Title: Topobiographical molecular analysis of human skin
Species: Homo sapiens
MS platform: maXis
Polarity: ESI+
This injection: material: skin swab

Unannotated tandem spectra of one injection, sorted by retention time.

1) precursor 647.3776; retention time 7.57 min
high (>40%)	527.393; 567.443
mid (10-40%)	133.086; 142.937; 177.109; 239.086; 265.100; 337.102; 391.275; 528.393; 529.393; 567.390; 568.459; 569.454

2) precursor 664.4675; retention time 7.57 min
high (>40%)	584.472; 585.475
mid (10-40%)	567.445; 589.427
low (<10%)	177.113; 221.135; 285.282; 385.796; 500.431; 568.458; 585.409; 586.473; 658.974; 659.472

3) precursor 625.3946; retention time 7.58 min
high (>40%)	283.262; 545.401
mid (10-40%)	546.405; 547.406; 609.455
low (<10%)	157.120; 177.109; 284.264; 285.270; 415.344; 525.427; 541.461; 610.459; 611.472

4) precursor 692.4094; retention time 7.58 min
high (>40%)	571.418
mid (10-40%)	133.085; 572.421; 681.478; 689.490; 689.995; 690.493
low (<10%)	210.118; 527.392; 573.424; 587.421; 611.476; 680.979; 683.461

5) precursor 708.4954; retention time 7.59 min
high (>40%)	628.498
mid (10-40%)	365.135; 611.474; 629.499; 630.497; 633.453
low (<10%)	221.142; 327.066; 338.117; 365.244; 451.216; 612.504; 693.178; 705.521

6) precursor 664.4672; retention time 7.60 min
high (>40%)	584.471
mid (10-40%)	133.088; 221.139; 546.847; 567.446; 585.476; 589.432; 658.960
low (<10%)	295.690; 300.204; 371.223; 586.478; 659.469; 662.493

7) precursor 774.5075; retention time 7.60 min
high (>40%)	677.481; 678.483
low (<10%)	659.468; 673.529; 679.489

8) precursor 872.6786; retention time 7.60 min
high (>40%)	309.279; 310.281
mid (10-40%)	109.101; 251.046; 735.404; 855.600; 856.607; 868.466; 868.485; 869.479; 870.471
low (<10%)	748.527; 781.515; 868.448

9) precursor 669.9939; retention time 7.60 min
high (>40%)	589.429; 667.478; 667.982; 668.484
mid (10-40%)	133.085; 590.431; 591.429
low (<10%)	124.079; 144.075; 177.113; 331.175; 443.290; 658.972; 666.431

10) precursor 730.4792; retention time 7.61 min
high (>40%)	633.455
mid (10-40%)	634.459
low (<10%)	615.442; 635.458

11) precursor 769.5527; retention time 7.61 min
high (>40%)	672.525; 673.528; 677.482
low (<10%)	133.083; 177.114; 674.535; 675.533; 693.454

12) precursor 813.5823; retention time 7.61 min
high (>40%)	716.550; 717.554; 721.506
mid (10-40%)	722.503
low (<10%)	133.086; 309.275; 310.281; 311.290; 339.285; 442.361; 718.559; 719.562; 811.509

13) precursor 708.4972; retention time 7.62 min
high (>40%)	628.499; 629.501
mid (10-40%)	365.136; 611.473; 630.498; 633.453
low (<10%)	211.134; 293.293; 329.308; 438.202; 481.300; 705.339; 705.466; 706.483

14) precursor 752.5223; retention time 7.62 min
high (>40%)	672.525; 673.531
mid (10-40%)	311.297; 365.129; 441.221; 595.310; 655.500; 656.527; 674.534; 677.481; 749.474
low (<10%)	317.308; 340.332; 750.469

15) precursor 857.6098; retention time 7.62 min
high (>40%)	760.577; 761.582; 765.531
mid (10-40%)	441.226; 762.584; 766.533
low (<10%)	222.130; 309.279; 310.280; 485.253; 487.261; 647.950; 721.350; 743.562

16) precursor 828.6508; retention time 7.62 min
high (>40%)	309.280
mid (10-40%)	173.154; 231.195; 310.283; 339.283; 419.243; 441.226; 485.249; 824.444; 825.444
low (<10%)	430.376; 811.581; 824.526; 826.454

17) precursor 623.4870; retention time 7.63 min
high (>40%)	102.067; 124.082; 133.086; 144.076; 177.111; 283.262; 377.211; 477.317; 614.937; 615.441; 615.938; 616.440; 617.927; 621.401

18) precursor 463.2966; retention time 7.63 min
high (>40%)	383.313
mid (10-40%)	339.287; 384.316
low (<10%)	123.114; 133.088; 151.098; 340.289; 361.331; 385.321; 416.280; 419.246; 425.324; 461.321

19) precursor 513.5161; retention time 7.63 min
high (>40%)	239.235; 257.246
mid (10-40%)	95.086; 123.116; 177.093; 221.231; 240.241; 258.248; 275.257; 283.170; 493.411; 510.346; 511.349
low (<10%)	273.219

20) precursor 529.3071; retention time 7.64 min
high (>40%)	485.255; 486.257
mid (10-40%)	123.118; 142.938; 406.390; 435.348; 449.395; 453.334; 469.350; 477.863; 487.255; 495.353; 513.360; 526.313

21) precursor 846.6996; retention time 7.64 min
high (>40%)	173.153; 231.196; 339.288; 347.279; 419.246; 441.223
mid (10-40%)	115.111; 289.237; 340.286; 442.227; 485.246; 551.432; 721.507; 751.513

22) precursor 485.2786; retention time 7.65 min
high (>40%)	168.107; 213.110; 231.122; 251.232; 313.274; 441.227; 442.218; 442.332; 469.350; 482.367; 483.351
mid (10-40%)	214.112; 287.233; 339.281

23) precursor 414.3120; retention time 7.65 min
high (>40%)	107.070; 317.306; 318.307
mid (10-40%)	140.010; 187.027; 205.037; 371.328; 381.315; 412.358
low (<10%)	125.136; 141.959; 294.230; 334.324; 399.323

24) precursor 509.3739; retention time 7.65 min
high (>40%)	493.413
mid (10-40%)	121.100; 125.094; 133.087; 177.113; 283.176; 299.289; 383.309; 427.343; 428.351; 461.323; 463.272; 494.418; 507.358

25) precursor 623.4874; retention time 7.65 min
high (>40%)	133.085; 177.112; 184.071; 545.400; 614.932; 615.443; 617.428; 621.397; 621.433
mid (10-40%)	135.078; 157.106; 199.134; 343.258; 601.447

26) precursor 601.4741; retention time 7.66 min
high (>40%)	133.085; 592.925; 593.425
mid (10-40%)	177.112; 289.167; 480.796; 525.287; 593.932; 595.404; 595.904; 598.489; 599.407; 599.492
low (<10%)	155.179

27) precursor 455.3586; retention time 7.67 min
high (>40%)	105.036; 141.114; 219.093; 235.061; 373.222; 404.332
mid (10-40%)	121.103; 151.097; 171.129; 173.132; 201.164; 205.140; 362.350; 372.203

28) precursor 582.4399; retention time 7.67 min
high (>40%)	579.426; 579.928; 580.429
mid (10-40%)	133.087; 570.916; 571.416; 580.928
low (<10%)	102.066; 144.077; 221.138; 441.227; 571.917; 573.391; 573.893

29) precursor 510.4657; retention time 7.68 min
high (>40%)	493.410
mid (10-40%)	133.085; 177.112; 283.175; 494.414
low (<10%)	211.244; 255.264; 284.176; 299.295; 343.323; 405.360; 495.412

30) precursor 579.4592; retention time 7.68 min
high (>40%)	133.085; 570.912; 571.415; 571.917; 573.387
mid (10-40%)	177.113; 205.143; 265.179; 313.303; 333.183; 450.785; 573.892; 577.287; 577.414

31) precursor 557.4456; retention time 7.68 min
high (>40%)	133.085; 548.901; 549.401; 549.902; 551.379
mid (10-40%)	102.068; 177.115; 221.141; 223.064; 436.771; 537.431; 551.877; 554.463; 555.469

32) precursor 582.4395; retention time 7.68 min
high (>40%)	579.425; 579.927; 580.432
mid (10-40%)	133.085; 570.911; 571.414; 571.914; 573.391; 580.929
low (<10%)	313.310; 377.200; 450.271; 511.269; 573.895

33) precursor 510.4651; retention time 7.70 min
high (>40%)	493.410
mid (10-40%)	133.084; 191.108; 283.175; 299.294; 494.412
low (<10%)	177.110; 195.125; 205.122; 211.247; 221.136; 265.166; 293.821; 495.368

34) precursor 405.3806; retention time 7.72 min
high (>40%)	133.086; 195.123
mid (10-40%)	107.071; 127.151; 134.088; 141.162; 151.095; 177.111; 251.044; 299.292; 300.294
low (<10%)	343.334; 384.774; 385.300

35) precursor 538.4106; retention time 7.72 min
high (>40%)	526.887; 535.400; 535.902; 536.405
mid (10-40%)	133.086; 527.386; 527.892; 529.364; 529.866; 530.365; 536.903
low (<10%)	177.111; 406.251; 528.391

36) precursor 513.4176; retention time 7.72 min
high (>40%)	504.874; 505.374
mid (10-40%)	133.086; 505.880; 507.348; 507.852
low (<10%)	221.136; 375.200; 377.215; 384.238; 392.750; 393.249; 395.223; 453.218

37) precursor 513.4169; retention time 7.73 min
high (>40%)	504.874; 505.375
mid (10-40%)	505.877; 507.350; 507.852
low (<10%)	133.085; 177.113; 221.138; 276.156; 313.312; 384.235; 392.750; 506.371; 508.350

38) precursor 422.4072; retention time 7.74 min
high (>40%)	195.123; 405.358
mid (10-40%)	133.085; 406.359
low (<10%)	128.150; 151.094; 177.113; 196.130; 299.296; 339.281; 381.201; 382.208; 407.296; 407.359

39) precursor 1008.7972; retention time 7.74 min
high (>40%)	97.101; 133.084; 178.056; 281.133; 285.121; 485.251; 488.692; 523.360; 573.305; 839.915; 937.792; 991.718; 992.742; 993.717

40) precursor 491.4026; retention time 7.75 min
high (>40%)	482.859; 483.361; 485.337
mid (10-40%)	483.862; 485.841
low (<10%)	133.086; 177.113; 295.688; 333.194; 357.334; 362.224; 370.734; 474.343; 486.344

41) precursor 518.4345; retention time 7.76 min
high (>40%)	227.128; 245.138; 313.273; 483.368
mid (10-40%)	144.079; 171.100; 189.108; 221.138; 246.140; 309.278; 314.276; 484.368; 507.349; 516.400

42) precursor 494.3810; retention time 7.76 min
high (>40%)	482.861; 483.361; 485.340; 485.839; 491.375; 491.874
mid (10-40%)	133.087; 177.111; 254.140; 373.214; 474.849; 483.862; 486.340; 492.377

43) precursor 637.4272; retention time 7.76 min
high (>40%)	117.090; 122.957; 141.115; 161.095; 172.103; 177.117; 232.127; 236.150; 244.166; 307.200; 327.203; 378.300; 559.417; 619.481

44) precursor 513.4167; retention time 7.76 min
high (>40%)	504.872; 505.378
mid (10-40%)	133.086; 177.090; 177.115; 231.127; 471.331; 495.377; 500.361; 505.875; 507.348; 508.362; 510.380; 511.375

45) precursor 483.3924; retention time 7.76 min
high (>40%)	481.354
mid (10-40%)	142.941; 225.256; 227.133; 322.239; 362.224; 362.725; 370.734; 371.736; 405.347; 474.348; 474.852; 480.337; 481.306

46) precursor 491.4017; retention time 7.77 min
high (>40%)	482.862; 483.363
mid (10-40%)	362.226; 483.861; 485.339; 485.839
low (<10%)	133.087; 177.111; 221.138; 313.309; 370.739; 373.706; 486.340; 489.360

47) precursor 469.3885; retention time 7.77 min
high (>40%)	460.848; 461.349; 463.326
mid (10-40%)	133.085; 340.209; 348.724; 351.201; 452.336; 461.850; 463.830
low (<10%)	177.111; 210.115; 340.715; 462.347

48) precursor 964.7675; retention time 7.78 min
high (>40%)	133.088; 177.108; 209.037; 211.093; 521.357; 881.624; 947.682
mid (10-40%)	129.065; 134.089; 199.086; 315.199; 467.256; 523.352; 875.542

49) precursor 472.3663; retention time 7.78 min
high (>40%)	460.847; 461.347; 463.326; 463.827
mid (10-40%)	340.214; 351.198; 461.853; 464.328; 469.362; 469.862
low (<10%)	177.113; 221.137; 462.346; 470.358

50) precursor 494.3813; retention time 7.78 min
high (>40%)	482.861; 483.361; 483.860; 485.336; 485.845; 491.377; 491.876
mid (10-40%)	265.166; 334.195; 362.220; 371.240; 463.833; 486.341; 492.379

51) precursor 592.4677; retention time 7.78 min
high (>40%)	133.087; 515.388; 584.421
mid (10-40%)	137.131; 146.092; 378.203; 423.737; 457.360; 510.437; 512.471; 575.454; 583.925; 586.415; 586.900

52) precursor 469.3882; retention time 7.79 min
high (>40%)	460.847; 461.350; 463.326
mid (10-40%)	133.087; 313.311; 461.851; 463.827
low (<10%)	177.111; 232.124; 340.208; 351.201; 427.312; 452.335; 464.330

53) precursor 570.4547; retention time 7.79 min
high (>40%)	177.114; 561.907; 562.410
mid (10-40%)	102.066; 133.083; 349.218; 352.917; 393.200; 439.254; 551.456; 562.462; 562.906; 564.387; 568.443

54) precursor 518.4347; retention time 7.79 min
high (>40%)	227.127; 245.138; 313.272; 483.369
mid (10-40%)	125.094; 177.092; 228.131; 243.120; 246.143; 314.278; 484.370
low (<10%)	97.098; 123.079; 189.111

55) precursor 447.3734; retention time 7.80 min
high (>40%)	329.190; 438.834; 439.335; 441.312
mid (10-40%)	133.085; 177.113; 318.196; 326.707; 329.694; 439.836; 441.813; 442.317
low (<10%)	188.105; 357.338

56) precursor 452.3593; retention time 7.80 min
high (>40%)	441.312; 441.812; 450.328; 450.830
mid (10-40%)	133.087; 166.087; 188.101; 254.141; 329.184; 329.689; 437.236; 442.313; 442.818; 449.826

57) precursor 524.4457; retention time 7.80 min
high (>40%)	113.133; 135.110; 205.120; 265.198; 320.850; 443.321; 479.393; 480.408; 507.428; 521.213; 521.359; 522.229
mid (10-40%)	131.103; 522.266

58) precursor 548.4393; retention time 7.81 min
high (>40%)	539.896; 540.395
mid (10-40%)	133.086; 177.112; 295.686; 540.899; 542.368; 542.875
low (<10%)	191.105; 349.187; 406.244; 471.363; 531.415; 543.368

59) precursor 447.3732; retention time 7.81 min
high (>40%)	438.834; 439.335; 441.312; 441.812
mid (10-40%)	133.084; 221.136; 232.135; 318.197; 326.711; 329.186; 333.188; 430.817; 439.837; 445.367

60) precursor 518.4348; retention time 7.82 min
high (>40%)	227.127; 245.138; 483.368
mid (10-40%)	177.090; 228.133; 243.123; 313.273; 314.280; 481.350; 484.370
low (<10%)	105.034; 107.088; 246.148; 482.356
